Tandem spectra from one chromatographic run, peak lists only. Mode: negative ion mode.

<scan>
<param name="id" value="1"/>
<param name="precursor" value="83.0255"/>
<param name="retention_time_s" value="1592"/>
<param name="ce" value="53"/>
<mzs>57.2621 61.7482 71.0075 75.4945 83.0256</mzs>
<intensities>22 25 23 25 100</intensities>
</scan>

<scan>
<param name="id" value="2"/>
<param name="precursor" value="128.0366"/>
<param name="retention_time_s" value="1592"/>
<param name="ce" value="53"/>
<mzs>68.5156 75.4335 82.8673 91.9753 98.3283 98.9247 116.5838</mzs>
<intensities>62 77 88 100 63 69 71</intensities>
</scan>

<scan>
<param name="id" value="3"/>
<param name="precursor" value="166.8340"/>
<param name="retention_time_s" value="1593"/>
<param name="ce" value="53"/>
<mzs>51.6116 52.3817 74.7281 101.1962 101.9800</mzs>
<intensities>80 88 100 89 85</intensities>
</scan>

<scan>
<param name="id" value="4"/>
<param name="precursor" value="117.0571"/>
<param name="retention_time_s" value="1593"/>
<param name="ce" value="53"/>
<mzs>61.7550 71.3220 91.7890 99.9269 104.4378</mzs>
<intensities>22 19 20 100 22</intensities>
</scan>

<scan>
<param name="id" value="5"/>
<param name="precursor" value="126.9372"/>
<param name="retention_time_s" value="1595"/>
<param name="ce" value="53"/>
<mzs>51.9852 52.0616 55.0321 65.9151 82.9465 117.0833</mzs>
<intensities>27 26 25 33 100 29</intensities>
</scan>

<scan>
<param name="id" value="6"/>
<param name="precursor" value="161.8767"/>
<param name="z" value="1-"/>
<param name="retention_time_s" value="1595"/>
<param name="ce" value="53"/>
<mzs>58.7451 92.0840 95.5505 161.8766</mzs>
<intensities>40 41 47 100</intensities>
</scan>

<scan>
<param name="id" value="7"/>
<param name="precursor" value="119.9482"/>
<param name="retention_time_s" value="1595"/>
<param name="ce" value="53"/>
<mzs>54.0487 55.2972 61.9883 62.9076 74.3752</mzs>
<intensities>13 16 100 15 14</intensities>
</scan>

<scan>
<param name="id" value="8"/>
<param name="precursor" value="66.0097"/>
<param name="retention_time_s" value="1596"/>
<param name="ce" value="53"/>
<mzs>64.6317 66.0097</mzs>
<intensities>6 100</intensities>
</scan>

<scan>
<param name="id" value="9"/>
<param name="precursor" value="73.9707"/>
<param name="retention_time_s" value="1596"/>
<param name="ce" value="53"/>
<mzs>50.8751</mzs>
<intensities>100</intensities>
</scan>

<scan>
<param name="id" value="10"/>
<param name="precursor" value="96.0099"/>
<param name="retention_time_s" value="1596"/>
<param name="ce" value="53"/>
<mzs>51.2749 62.9881 65.6419 65.6483 68.0142 71.1445 71.4732 84.9820</mzs>
<intensities>46 48 55 50 100 55 61 63</intensities>
</scan>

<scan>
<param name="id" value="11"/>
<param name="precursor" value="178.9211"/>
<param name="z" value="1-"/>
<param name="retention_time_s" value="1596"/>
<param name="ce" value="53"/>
<mzs>57.9755 92.1165 100.9995 159.1390</mzs>
<intensities>100 94 91 89</intensities>
</scan>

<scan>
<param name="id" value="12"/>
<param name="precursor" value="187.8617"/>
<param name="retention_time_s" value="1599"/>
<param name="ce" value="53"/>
<mzs>52.9915 61.9882 83.9787 135.8846 141.8695 159.8801 174.9780 187.8619</mzs>
<intensities>5 100 6 7 81 47 7 13</intensities>
</scan>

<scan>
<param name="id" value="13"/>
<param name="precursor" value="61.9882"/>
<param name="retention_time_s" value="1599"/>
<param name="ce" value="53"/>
<mzs>61.9883</mzs>
<intensities>100</intensities>
</scan>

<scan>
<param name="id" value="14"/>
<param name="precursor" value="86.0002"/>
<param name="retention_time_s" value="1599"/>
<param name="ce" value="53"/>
<mzs>78.0850 82.0219 86.0002</mzs>
<intensities>23 24 100</intensities>
</scan>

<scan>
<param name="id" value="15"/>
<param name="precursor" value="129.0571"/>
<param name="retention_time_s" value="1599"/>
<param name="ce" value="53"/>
<mzs>68.2664 75.2820 82.1269 84.9438 122.5302</mzs>
<intensities>20 18 20 100 20</intensities>
</scan>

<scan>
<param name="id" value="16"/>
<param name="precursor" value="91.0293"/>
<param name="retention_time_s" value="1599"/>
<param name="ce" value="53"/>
<mzs>50.8198 56.4158 81.0922 91.0296</mzs>
<intensities>52 65 82 100</intensities>
</scan>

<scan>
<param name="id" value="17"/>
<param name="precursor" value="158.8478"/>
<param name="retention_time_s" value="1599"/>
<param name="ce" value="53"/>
<mzs>58.2727 89.8070 101.7870 102.2600 118.0785 130.8801 158.8476</mzs>
<intensities>52 59 59 66 55 59 100</intensities>
</scan>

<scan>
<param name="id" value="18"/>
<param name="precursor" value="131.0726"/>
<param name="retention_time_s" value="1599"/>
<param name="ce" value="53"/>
<mzs>52.8547 65.1203 76.8277 79.3052 125.7385 131.0728</mzs>
<intensities>59 64 71 60 64 100</intensities>
</scan>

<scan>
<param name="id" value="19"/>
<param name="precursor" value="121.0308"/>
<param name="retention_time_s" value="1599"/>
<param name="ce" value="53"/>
<mzs>89.4758 96.4793 97.2519 99.1915 121.0312</mzs>
<intensities>22 18 21 18 100</intensities>
</scan>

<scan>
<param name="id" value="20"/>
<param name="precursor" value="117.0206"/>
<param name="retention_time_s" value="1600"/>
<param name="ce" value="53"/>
<mzs>55.3869 61.1799 71.0503 71.2899 85.8216 90.4965 92.2291 99.9268</mzs>
<intensities>12 14 20 14 14 14 15 100</intensities>
</scan>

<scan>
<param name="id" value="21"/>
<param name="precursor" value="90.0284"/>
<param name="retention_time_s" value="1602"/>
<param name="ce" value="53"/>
<mzs>70.0760 75.8597 79.6104 90.0286</mzs>
<intensities>7 8 7 100</intensities>
</scan>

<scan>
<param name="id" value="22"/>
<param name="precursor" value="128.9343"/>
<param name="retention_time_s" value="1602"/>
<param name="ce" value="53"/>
<mzs>65.7812 69.2093 84.9437 94.0671</mzs>
<intensities>23 28 100 25</intensities>
</scan>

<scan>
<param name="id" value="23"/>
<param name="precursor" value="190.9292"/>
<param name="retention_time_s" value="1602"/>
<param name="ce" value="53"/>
<mzs>51.9942 57.1876 63.5105 79.2972 79.4937 83.2325 87.6668 102.9498 142.7014</mzs>
<intensities>27 29 34 31 31 30 33 100 34</intensities>
</scan>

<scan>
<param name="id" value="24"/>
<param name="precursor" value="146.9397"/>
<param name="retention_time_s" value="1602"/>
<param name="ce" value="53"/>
<mzs>61.9882 62.9184 63.0355 71.9974 88.9759 89.0250 91.9746</mzs>
<intensities>100 3 3 3 4 7 5</intensities>
</scan>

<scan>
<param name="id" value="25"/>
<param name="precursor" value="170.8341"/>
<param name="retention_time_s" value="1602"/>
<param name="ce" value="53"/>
<mzs>57.0723 71.6223 79.7400 163.8331 170.8338</mzs>
<intensities>54 56 58 62 100</intensities>
</scan>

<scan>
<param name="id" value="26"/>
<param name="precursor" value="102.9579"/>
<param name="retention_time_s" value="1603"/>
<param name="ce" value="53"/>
<mzs>57.0343 59.0137 94.8930</mzs>
<intensities>100 79 81</intensities>
</scan>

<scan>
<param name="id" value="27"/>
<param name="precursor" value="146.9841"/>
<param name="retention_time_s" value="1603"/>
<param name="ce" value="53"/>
<mzs>61.9883 89.0247 91.9729 97.9838</mzs>
<intensities>100 5 4 4</intensities>
</scan>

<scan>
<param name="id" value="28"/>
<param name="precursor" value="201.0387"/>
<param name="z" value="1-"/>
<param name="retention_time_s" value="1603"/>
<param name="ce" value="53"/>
<mzs>50.5031 65.1028 70.8376 75.8453 89.0252 91.9766</mzs>
<intensities>34 45 39 39 100 64</intensities>
</scan>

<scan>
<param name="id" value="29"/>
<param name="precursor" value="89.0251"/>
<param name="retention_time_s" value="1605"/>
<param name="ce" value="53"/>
<mzs>71.0140 87.0093 89.0251</mzs>
<intensities>3 2 100</intensities>
</scan>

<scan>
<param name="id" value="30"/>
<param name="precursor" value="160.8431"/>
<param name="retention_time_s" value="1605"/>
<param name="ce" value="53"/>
<mzs>56.7429 68.5414 98.4894 103.0441 121.5600 149.4867 152.5359 160.8433</mzs>
<intensities>2 3 3 2 3 3 3 100</intensities>
</scan>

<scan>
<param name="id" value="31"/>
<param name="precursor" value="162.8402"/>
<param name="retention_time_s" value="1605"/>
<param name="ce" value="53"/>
<mzs>65.1739 74.5678 162.8403</mzs>
<intensities>3 3 100</intensities>
</scan>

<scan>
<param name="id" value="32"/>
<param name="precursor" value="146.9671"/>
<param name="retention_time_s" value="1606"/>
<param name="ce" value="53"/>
<mzs>61.9882 89.0252 98.0512 133.1602</mzs>
<intensities>100 8 3 3</intensities>
</scan>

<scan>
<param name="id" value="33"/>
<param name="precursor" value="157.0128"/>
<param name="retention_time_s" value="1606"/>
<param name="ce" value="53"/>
<mzs>52.7476 80.3613 85.2633 87.3198 89.0252 89.7691 91.7007 128.0910</mzs>
<intensities>14 16 16 15 100 16 17 18</intensities>
</scan>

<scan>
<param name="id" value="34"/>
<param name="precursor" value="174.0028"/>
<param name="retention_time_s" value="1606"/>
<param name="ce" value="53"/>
<mzs>51.1697 52.0305 54.3956 58.2157 60.7987 61.9883 83.3227 119.5858 166.7005</mzs>
<intensities>10 9 9 11 12 100 11 11 13</intensities>
</scan>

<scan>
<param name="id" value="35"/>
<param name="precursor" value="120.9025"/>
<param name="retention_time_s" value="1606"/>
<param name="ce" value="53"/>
<mzs>62.4491 68.7367 81.1641 85.0635 111.3628</mzs>
<intensities>90 87 91 93 100</intensities>
</scan>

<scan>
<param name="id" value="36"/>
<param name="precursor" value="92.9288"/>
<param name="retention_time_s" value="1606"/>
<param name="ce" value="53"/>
<mzs>50.4697 56.1401 62.0079 65.0144 75.0073 86.2229</mzs>
<intensities>48 49 51 100 60 61</intensities>
</scan>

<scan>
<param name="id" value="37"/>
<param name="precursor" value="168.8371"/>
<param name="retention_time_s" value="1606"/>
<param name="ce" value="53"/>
<mzs>56.2787 82.3376 84.6736 95.0309 96.3980 102.2023</mzs>
<intensities>85 95 86 96 98 100</intensities>
</scan>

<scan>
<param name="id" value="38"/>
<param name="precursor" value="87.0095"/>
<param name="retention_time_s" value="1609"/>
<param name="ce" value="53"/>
<mzs>50.0436 50.2265 51.7709 52.1457 56.7940 59.8289 74.4654 87.0094</mzs>
<intensities>36 28 24 28 30 32 32 100</intensities>
</scan>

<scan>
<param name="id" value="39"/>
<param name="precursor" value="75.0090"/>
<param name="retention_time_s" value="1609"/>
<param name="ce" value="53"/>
<mzs>61.6449 75.0089</mzs>
<intensities>11 100</intensities>
</scan>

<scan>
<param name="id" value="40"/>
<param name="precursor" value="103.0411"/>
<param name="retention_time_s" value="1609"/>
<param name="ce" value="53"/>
<mzs>57.0345 59.0136 73.0299 91.9746 103.0412</mzs>
<intensities>38 63 35 55 100</intensities>
</scan>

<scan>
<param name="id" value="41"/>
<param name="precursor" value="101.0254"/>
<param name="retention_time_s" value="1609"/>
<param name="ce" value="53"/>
<mzs>80.1466 89.8937 90.4614 91.4751 94.1105</mzs>
<intensities>94 92 85 97 100</intensities>
</scan>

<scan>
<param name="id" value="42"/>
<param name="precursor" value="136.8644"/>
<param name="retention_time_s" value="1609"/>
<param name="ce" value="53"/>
<mzs>50.7673 56.1908 57.2077 59.3965 65.5189 93.0352 109.5070 136.8643</mzs>
<intensities>33 36 33 35 33 55 36 100</intensities>
</scan>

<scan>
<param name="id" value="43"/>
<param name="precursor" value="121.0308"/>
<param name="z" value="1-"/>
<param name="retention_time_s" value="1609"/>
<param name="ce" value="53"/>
<mzs>52.0265 61.9883 75.0091 94.0306</mzs>
<intensities>35 100 42 60</intensities>
</scan>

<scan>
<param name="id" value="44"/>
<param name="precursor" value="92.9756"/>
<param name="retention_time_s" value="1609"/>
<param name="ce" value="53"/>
<mzs>56.0591 65.0144 77.9355 83.9409</mzs>
<intensities>42 100 48 57</intensities>
</scan>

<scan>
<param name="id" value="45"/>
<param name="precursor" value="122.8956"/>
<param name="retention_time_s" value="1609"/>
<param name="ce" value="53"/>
<mzs>83.4442 88.9373</mzs>
<intensities>76 100</intensities>
</scan>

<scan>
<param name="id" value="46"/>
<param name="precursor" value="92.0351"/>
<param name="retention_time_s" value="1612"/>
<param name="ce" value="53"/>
<mzs>54.5335 65.6701 67.8079 92.0352</mzs>
<intensities>5 5 6 100</intensities>
</scan>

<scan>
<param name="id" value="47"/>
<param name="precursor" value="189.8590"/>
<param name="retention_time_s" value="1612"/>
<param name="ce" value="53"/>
<mzs>61.9883 112.8728 143.8666 161.8766 165.9516 189.8580</mzs>
<intensities>100 8 84 64 7 13</intensities>
</scan>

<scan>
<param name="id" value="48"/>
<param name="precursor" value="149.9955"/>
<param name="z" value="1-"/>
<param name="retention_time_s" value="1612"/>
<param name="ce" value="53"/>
<mzs>63.1521 69.5729 70.7600 78.0523 102.8023 106.0059 149.9956</mzs>
<intensities>44 53 53 48 54 88 100</intensities>
</scan>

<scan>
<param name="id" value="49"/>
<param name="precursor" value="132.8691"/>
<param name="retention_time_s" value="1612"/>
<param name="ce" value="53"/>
<mzs>56.2313 81.4903 132.8692</mzs>
<intensities>11 11 100</intensities>
</scan>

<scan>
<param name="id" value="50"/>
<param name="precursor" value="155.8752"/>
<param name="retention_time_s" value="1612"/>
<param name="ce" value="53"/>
<mzs>50.9760 53.0047 57.9756 60.5559 70.7635 73.3565 75.5942 95.7501 113.3495</mzs>
<intensities>20 16 100 19 18 17 21 23 23</intensities>
</scan>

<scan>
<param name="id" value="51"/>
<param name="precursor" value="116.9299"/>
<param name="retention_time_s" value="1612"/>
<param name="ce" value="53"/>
<mzs>60.9106 71.0504 99.9268 116.9298</mzs>
<intensities>14 21 100 77</intensities>
</scan>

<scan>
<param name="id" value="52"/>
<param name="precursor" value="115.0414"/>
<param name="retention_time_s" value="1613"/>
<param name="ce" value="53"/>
<mzs>53.1278 60.1364 60.4007 75.2009 85.2545 90.6043 92.9888</mzs>
<intensities>100 76 77 75 79 88 90</intensities>
</scan>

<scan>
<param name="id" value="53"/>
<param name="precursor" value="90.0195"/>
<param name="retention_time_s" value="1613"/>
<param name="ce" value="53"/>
<mzs>55.1919 56.3798 57.5673 59.3716 73.6963 75.4886 79.6889</mzs>
<intensities>65 66 71 78 100 80 86</intensities>
</scan>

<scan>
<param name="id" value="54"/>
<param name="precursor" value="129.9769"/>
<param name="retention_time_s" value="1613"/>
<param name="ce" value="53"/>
<mzs>61.9882 96.0699 104.8696 126.9344 128.0471</mzs>
<intensities>100 44 46 43 44</intensities>
</scan>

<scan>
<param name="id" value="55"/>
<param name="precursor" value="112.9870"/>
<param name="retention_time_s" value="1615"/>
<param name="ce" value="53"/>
<mzs>50.3397 51.0097 68.9958 77.5261 90.1552 99.7712</mzs>
<intensities>6 5 100 7 6 7</intensities>
</scan>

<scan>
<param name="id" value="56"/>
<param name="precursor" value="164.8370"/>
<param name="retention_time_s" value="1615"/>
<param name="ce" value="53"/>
<mzs>56.6796 88.5899 89.9122 90.1882 105.2472 126.8487 162.2413 164.8372</mzs>
<intensities>7 10 9 9 10 9 8 100</intensities>
</scan>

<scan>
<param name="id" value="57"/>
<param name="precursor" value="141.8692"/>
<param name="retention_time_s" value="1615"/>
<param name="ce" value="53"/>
<mzs>55.8590 58.0946 59.7865 60.9864 61.5675 95.8390 106.0940 141.8698</mzs>
<intensities>50 48 58 52 50 55 78 100</intensities>
</scan>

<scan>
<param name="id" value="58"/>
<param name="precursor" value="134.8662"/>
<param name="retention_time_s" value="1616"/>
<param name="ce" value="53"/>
<mzs>70.6057 71.9527 88.7726 97.2824 127.9608 128.6029 134.8664</mzs>
<intensities>11 11 11 12 14 13 100</intensities>
</scan>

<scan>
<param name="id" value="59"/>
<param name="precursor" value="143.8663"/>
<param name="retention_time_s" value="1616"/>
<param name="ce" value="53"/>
<mzs>53.2486 56.8671 57.0568 57.3356 61.3277 69.3657 77.0973 77.2128 78.4194 83.7209 91.9759 103.3744</mzs>
<intensities>58 49 59 64 62 66 61 56 59 76 100 66</intensities>
</scan>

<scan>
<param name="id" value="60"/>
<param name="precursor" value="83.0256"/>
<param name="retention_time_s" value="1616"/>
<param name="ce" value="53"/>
<mzs>50.2692 59.0968 67.1403 67.9980 83.0257</mzs>
<intensities>34 36 37 38 100</intensities>
</scan>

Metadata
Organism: Rattus norvegicus
Acquired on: Thermo Q Exactive Orbitrap
Health: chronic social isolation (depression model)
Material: serum
Treatment: vehicle (saline)
Time: 3 weeks treatment
Run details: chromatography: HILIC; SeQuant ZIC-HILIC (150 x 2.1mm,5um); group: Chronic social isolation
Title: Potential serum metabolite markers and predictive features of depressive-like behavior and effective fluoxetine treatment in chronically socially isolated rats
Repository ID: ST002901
